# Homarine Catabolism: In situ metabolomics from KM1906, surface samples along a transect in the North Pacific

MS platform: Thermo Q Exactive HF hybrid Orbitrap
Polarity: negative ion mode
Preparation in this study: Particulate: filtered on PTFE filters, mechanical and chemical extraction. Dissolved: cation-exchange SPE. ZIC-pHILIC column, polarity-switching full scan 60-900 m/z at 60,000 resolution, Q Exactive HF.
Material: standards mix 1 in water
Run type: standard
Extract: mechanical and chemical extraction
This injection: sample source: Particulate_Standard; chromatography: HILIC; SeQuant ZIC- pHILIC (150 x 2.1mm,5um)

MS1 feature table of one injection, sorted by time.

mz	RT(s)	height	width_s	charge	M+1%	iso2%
159.067	999	1.4e5	8	-	-	-
123.055	999	1.4e5	5	-	-	-
147.067	999	1.0e5	11	-	-	-
175.062	999	1.0e5	13	-	-	-
90.009	999	9.9e4	4	-	-	-
187.062	999	9.0e4	7	-	-	-
124.051	999	8.2e4	19	-	-	-
133.040	999	8.2e4	7	-	-	-
137.035	999	6.8e4	10	-	-	-
119.024	999	6.6e4	14	-	-	-
144.056	999	6.3e4	18	-	-	-
149.046	999	6.1e4	7	-	-	-
111.019	999	5.1e4	18	-	-	-
68.013	1000	2.8e5	5	-	-	-
136.051	1000	2.2e5	8	-	-	-
148.051	1000	2.1e5	6	-	-	-
82.040	1000	1.4e5	12	-	-	-
133.051	1000	1.3e5	8	-	-	-
111.055	1000	1.3e5	10	-	-	-
108.019	1000	1.2e5	13	-	-	-
107.024	1000	1.1e5	5	-	-	-
162.066	1000	1.1e5	5	-	-	-
95.024	1000	1.0e5	14	-	-	-
121.040	1000	7.5e4	17	-	-	-
172.062	1000	7.4e4	6	-	-	-
190.073	1000	6.7e4	6	-	-	-
67.029	1000	6.7e4	10	-	-	-
146.072	1000	5.9e4	22	-	-	-
128.034	1000	4.4e4	8	-	-	-
61.001	1001	2.3e5	104	-	-	-
272.924	1001	8.2e4	20	-	-	-
219.175	1001	5.4e4	17	-	-	-
123.890	1001	3.8e4	12	-	-	-
112.998	1002	6.0e4	15	-	-	-
61.037	1002	5.5e4	10	-	-	-
212.132	1003	9.8e4	67	-	-	-
227.003	1003	9.2e4	5	-	-	-
258.921	1003	8.6e4	25	-	-	-
200.986	1003	4.7e4	8	-	-	-
185.010	1003	4.5e4	6	-	-	-
